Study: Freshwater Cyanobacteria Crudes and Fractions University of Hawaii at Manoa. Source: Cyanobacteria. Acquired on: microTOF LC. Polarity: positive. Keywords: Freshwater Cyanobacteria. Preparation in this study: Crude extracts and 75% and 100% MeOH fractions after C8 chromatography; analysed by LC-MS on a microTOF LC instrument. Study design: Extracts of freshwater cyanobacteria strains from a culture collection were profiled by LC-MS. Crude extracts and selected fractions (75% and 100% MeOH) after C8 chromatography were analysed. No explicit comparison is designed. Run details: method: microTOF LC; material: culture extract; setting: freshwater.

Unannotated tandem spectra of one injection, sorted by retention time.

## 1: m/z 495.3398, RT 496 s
[237.1015, 18];[260.1757, 9];[262.0897, 8];[276.1604, 7];[313.2737, 33];[314.2745, 12];[329.1912, 7];[357.2811, 7];[376.2481, 8];[382.3464, 7];[390.3276, 7];[398.4040, 7];[406.7687, 9];[437.2359, 10];[455.3123, 7];[457.2949, 9];[465.7993, 7];[474.3192, 7];[475.3289, 9];[492.3319, 18];[493.3546, 10];[495.3380, 999]

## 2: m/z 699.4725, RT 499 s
[603.4608, 14];[606.3729, 5];[661.4621, 11];[695.9921, 6];[696.4175, 12];[696.9302, 5];[697.4334, 21];[697.7529, 8];[697.9430, 9];[699.4729, 999]

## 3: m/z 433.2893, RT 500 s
[204.0914, 653];[233.1234, 538];[235.1033, 442];[291.1754, 577];[313.2414, 442];[327.2049, 384];[331.2266, 403];[346.1989, 403];[347.1603, 519];[349.1704, 480];[361.1230, 384];[369.1623, 519];[369.3338, 596];[394.2036, 384];[416.3772, 557];[417.3480, 519];[429.4202, 365];[430.2743, 461];[430.4261, 942];[431.1452, 365];[431.3017, 999];[431.4413, 903]

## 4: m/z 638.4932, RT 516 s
[205.1914, 126];[215.1757, 116];[216.0925, 41];[223.2010, 146];[224.1978, 50];[233.1868, 134];[234.1863, 88];[251.1985, 158];[311.2894, 105];[312.2964, 50];[325.2323, 999];[326.2349, 249];[333.1710, 50];[369.2178, 117];[569.3058, 43];[575.4239, 759];[576.4293, 379];[577.4282, 98];[593.4286, 98];[594.4420, 45];[635.4040, 68];[636.4427, 70]

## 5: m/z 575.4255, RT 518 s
[205.1940, 247];[215.1764, 191];[223.2062, 242];[233.1914, 561];[251.1906, 206];[313.2627, 232];[322.2082, 185];[325.2307, 566];[334.2348, 211];[371.2106, 438];[405.2402, 191];[414.2794, 381];[419.3331, 237];[426.1898, 530];[426.7055, 247];[433.2788, 226];[489.3543, 263];[557.4034, 191];[571.4135, 247];[572.4300, 489];[572.8816, 206];[573.4396, 999]

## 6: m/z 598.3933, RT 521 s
[313.2718, 10];[412.2309, 6];[595.4031, 6];[596.3857, 13];[596.8773, 8];[598.3932, 999]

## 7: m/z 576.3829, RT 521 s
[572.4126, 5];[573.4186, 10];[576.3813, 999]

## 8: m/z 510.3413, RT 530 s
[204.0732, 18];[216.1487, 16];[231.0646, 15];[257.2618, 16];[282.1709, 16];[282.2784, 17];[289.1233, 16];[326.3407, 20];[332.2865, 15];[335.2584, 16];[337.1848, 19];[338.1923, 15];[375.2005, 35];[406.3445, 14];[436.1969, 17];[436.3167, 15];[467.3450, 82];[468.3386, 23];[507.3536, 22];[507.3737, 29];[508.5354, 81];[510.3408, 999]

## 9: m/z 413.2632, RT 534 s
[163.0857, 14];[262.1620, 14];[269.1751, 18];[277.2104, 22];[279.1811, 15];[301.1389, 336];[302.1374, 98];[308.0863, 15];[322.3341, 17];[340.0940, 14];[343.1810, 28];[352.3940, 29];[353.3879, 33];[367.3152, 18];[368.2933, 39];[372.1368, 23];[377.2902, 21];[382.3838, 18];[385.1311, 18];[409.2667, 27];[411.3393, 18];[413.2610, 999]

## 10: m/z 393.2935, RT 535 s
[149.0216, 210];[150.0276, 87];[180.0812, 56];[185.1203, 50];[206.1914, 52];[210.0907, 43];[212.1469, 65];[223.1396, 63];[226.1520, 210];[239.1673, 58];[240.1777, 50];[254.1996, 56];[259.2492, 63];[275.1801, 58];[281.1729, 89];[284.2352, 156];[298.2086, 54];[349.2657, 50];[378.3124, 52];[390.3654, 48];[391.3155, 93];[393.2892, 999]

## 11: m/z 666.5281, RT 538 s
[205.1965, 50];[215.1793, 49];[233.1874, 99];[251.2248, 71];[279.2283, 253];[280.2294, 83];[325.2340, 318];[326.2391, 82];[353.2632, 639];[354.2680, 169];[397.2525, 80];[585.4357, 47];[603.4565, 999];[604.4561, 534];[605.4651, 86];[621.4666, 54];[622.4528, 42];[663.4553, 74];[663.7538, 51];[663.9286, 92];[664.0822, 50];[664.4445, 83]

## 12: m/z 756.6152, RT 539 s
[235.2011, 19];[253.2908, 32];[290.1509, 25];[297.3092, 32];[313.2756, 23];[341.3325, 83];[353.2048, 24];[385.3562, 53];[389.2579, 19];[415.2502, 23];[417.2361, 21];[459.2790, 34];[555.3783, 18];[640.4300, 19];[711.5538, 77];[712.5579, 55];[713.5668, 36];[752.5102, 23];[753.5353, 47];[754.4788, 33];[754.9808, 35];[756.6160, 999]

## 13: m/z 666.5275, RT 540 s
[205.1889, 100];[215.1754, 85];[224.2097, 56];[233.1893, 59];[251.2269, 110];[278.1539, 69];[279.2273, 198];[280.2327, 60];[307.2141, 57];[325.2378, 264];[326.2374, 178];[353.2632, 511];[354.2730, 75];[397.2436, 63];[589.8383, 70];[603.4542, 999];[604.4567, 318];[605.4636, 141];[663.4671, 194];[663.9424, 102];[664.4700, 153];[666.5217, 155]

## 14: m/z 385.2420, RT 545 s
[160.9929, 64];[273.1180, 655];[274.1194, 96];[275.1125, 47];[385.2419, 999]

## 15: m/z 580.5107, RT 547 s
[159.0890, 39];[239.1451, 78];[253.2884, 66];[255.2006, 39];[265.1741, 38];[283.1722, 398];[284.1769, 61];[297.3149, 69];[313.2698, 74];[325.2404, 76];[341.3355, 105];[385.3645, 139];[392.2973, 45];[447.3943, 69];[491.4081, 64];[514.4077, 40];[535.4505, 771];[536.4598, 324];[537.4670, 57];[553.4658, 41];[577.4456, 52];[580.5103, 999]

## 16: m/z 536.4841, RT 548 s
[81.9252, 84];[194.0903, 84];[219.1731, 217];[223.1205, 98];[233.1039, 93];[239.1426, 350];[240.1541, 96];[255.9140, 81];[282.1891, 174];[283.2646, 81];[296.2524, 81];[297.2824, 211];[307.1814, 87];[341.3337, 211];[384.3184, 101];[491.4240, 999];[492.4266, 327];[498.3192, 84];[520.0546, 96];[533.3887, 292];[534.4797, 339];[536.4846, 959]

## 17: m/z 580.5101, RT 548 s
[278.1946, 552];[282.1829, 276];[282.2743, 306];[283.1660, 365];[295.2014, 268];[296.2195, 320];[313.2711, 276];[397.3232, 350];[406.3025, 298];[420.3278, 306];[421.3347, 328];[533.4294, 567];[534.4594, 328];[535.4543, 910];[545.4183, 373];[561.5396, 291];[563.4526, 350];[567.7347, 343];[577.3730, 350];[577.4791, 574];[578.4413, 999];[580.5027, 992]

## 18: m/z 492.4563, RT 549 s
[207.0894, 193];[236.1237, 238];[237.0973, 304];[238.1038, 304];[263.1181, 238];[270.2396, 188];[277.1388, 183];[291.1712, 259];[303.1801, 208];[363.2380, 325];[389.2525, 573];[390.2622, 284];[391.2584, 203];[392.2990, 183];[415.8181, 177];[447.3974, 908];[448.4127, 254];[471.3299, 999];[472.3300, 487];[489.3694, 441];[490.3620, 760];[492.4509, 350]

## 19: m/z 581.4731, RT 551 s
[163.1183, 65];[223.2001, 576];[224.2025, 126];[263.1021, 61];[266.1507, 59];[278.1837, 79];[282.1859, 73];[283.1860, 96];[297.3003, 61];[310.3169, 104];[313.2703, 999];[314.2736, 232];[325.2373, 195];[419.8052, 77];[502.3509, 61];[533.4410, 77];[544.4074, 85];[560.4337, 79];[561.0865, 69];[563.4659, 140];[564.4647, 136];[579.3913, 132]

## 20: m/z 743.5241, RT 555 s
[205.1916, 42];[233.1845, 46];[313.2699, 999];[314.2726, 209];[325.2354, 134];[326.2338, 46];[563.4609, 607];[564.4658, 235];[565.4656, 44]

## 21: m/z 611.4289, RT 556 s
[159.1051, 15];[223.1396, 16];[247.1490, 17];[282.1772, 23];[302.1375, 31];[306.1648, 14];[313.2763, 29];[315.1793, 39];[316.1949, 15];[321.1467, 14];[329.2606, 14];[411.2719, 18];[441.3164, 24];[584.2109, 17];[591.4844, 16];[595.4089, 22];[608.1433, 18];[608.4284, 23];[608.4850, 20];[608.9028, 18];[609.4056, 22];[611.4305, 999]

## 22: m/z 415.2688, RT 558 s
[149.0184, 20];[233.1023, 43];[234.1093, 21];[247.1195, 18];[248.1224, 28];[261.1320, 45];[262.1345, 16];[273.1228, 16];[275.1178, 25];[288.1592, 16];[303.1642, 21];[331.1754, 30];[333.1974, 42];[334.1963, 18];[345.1905, 122];[346.1936, 28];[347.2032, 45];[359.2101, 96];[371.2085, 27];[373.2238, 70];[374.2239, 41];[415.2701, 999]

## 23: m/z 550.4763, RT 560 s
[189.1227, 237];[226.1204, 333];[237.2151, 370];[248.1462, 237];[251.1877, 244];[255.2278, 289];[278.1828, 999];[282.1869, 525];[283.1869, 281];[285.2314, 237];[295.2110, 422];[297.2695, 555];[305.1172, 244];[411.3347, 540];[424.2971, 259];[433.3790, 252];[505.4261, 340];[530.4374, 318];[535.5632, 244];[546.4163, 362];[547.4434, 362];[548.4265, 592]

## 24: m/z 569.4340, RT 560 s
[218.1872, 10];[255.1545, 15];[291.1900, 33];[313.1962, 45];[314.1994, 21];[319.2160, 59];[525.3763, 24];[526.3648, 12];[553.4421, 21];[567.4167, 257];[569.4332, 999]

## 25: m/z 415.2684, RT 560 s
[233.1039, 72];[247.1189, 244];[250.1243, 74];[275.1166, 66];[277.1186, 64];[279.2024, 69];[285.1345, 69];[287.1241, 120];[288.1176, 85];[301.1329, 72];[319.1717, 72];[324.2712, 72];[332.1703, 66];[333.1899, 125];[345.1915, 80];[355.1877, 82];[356.7391, 64];[360.2030, 69];[394.3048, 66];[399.1932, 66];[413.3047, 69];[415.2668, 999]

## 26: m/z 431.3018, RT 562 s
[174.0505, 21];[211.0775, 30];[222.1102, 43];[236.1272, 28];[242.1438, 21];[247.1189, 39];[270.2220, 29];[273.1397, 24];[283.1750, 32];[289.1702, 40];[295.1776, 371];[296.1795, 102];[297.1796, 29];[310.1934, 24];[321.2021, 28];[361.2262, 21];[382.1470, 25];[386.2773, 37];[413.2872, 25];[428.4155, 25];[429.3207, 37];[431.2989, 999]

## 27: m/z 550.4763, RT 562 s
[159.0891, 310];[207.0986, 339];[227.2004, 330];[236.1112, 320];[280.2045, 320];[282.2838, 582];[285.2422, 320];[297.2701, 650];[298.3433, 999];[311.2969, 843];[339.2012, 320];[340.1528, 368];[375.9665, 330];[444.3828, 330];[499.7310, 320];[505.4186, 368];[506.3957, 330];[532.3781, 378];[547.2910, 427];[547.4042, 427];[548.3076, 339];[548.4274, 611]

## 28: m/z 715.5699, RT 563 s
[254.2461, 202];[265.2571, 149];[272.2559, 169];[282.2787, 144];[348.2890, 264];[349.2785, 106];[360.2747, 104];[361.2892, 120];[366.2957, 393];[367.2936, 235];[378.2959, 335];[382.3340, 84];[408.3064, 224];[426.3152, 591];[427.3170, 118];[433.3060, 91];[680.5746, 91];[697.5659, 759];[698.5692, 326];[699.5839, 120];[712.5236, 93];[713.5136, 999]

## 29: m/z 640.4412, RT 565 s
[159.0649, 10];[255.1425, 10];[275.1378, 10];[276.1538, 13];[299.2553, 11];[304.1270, 12];[310.3014, 12];[328.1434, 34];[352.3106, 10];[373.1646, 11];[374.2627, 12];[387.2607, 10];[399.3716, 10];[470.3505, 10];[490.4500, 13];[526.4121, 10];[625.4515, 13];[636.4356, 11];[637.4603, 18];[638.5008, 20];[638.8823, 12];[640.4413, 999]

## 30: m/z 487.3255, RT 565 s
[222.1124, 153];[227.2049, 59];[236.1210, 59];[246.1179, 65];[249.1405, 61];[263.1086, 59];[264.1060, 71];[277.1228, 69];[349.2300, 67];[363.2351, 126];[364.2421, 171];[381.3624, 82];[389.2503, 80];[390.2607, 145];[391.2691, 175];[445.3213, 122];[451.2617, 65];[461.3662, 63];[471.4294, 88];[484.4131, 212];[485.3727, 155];[487.3235, 999]
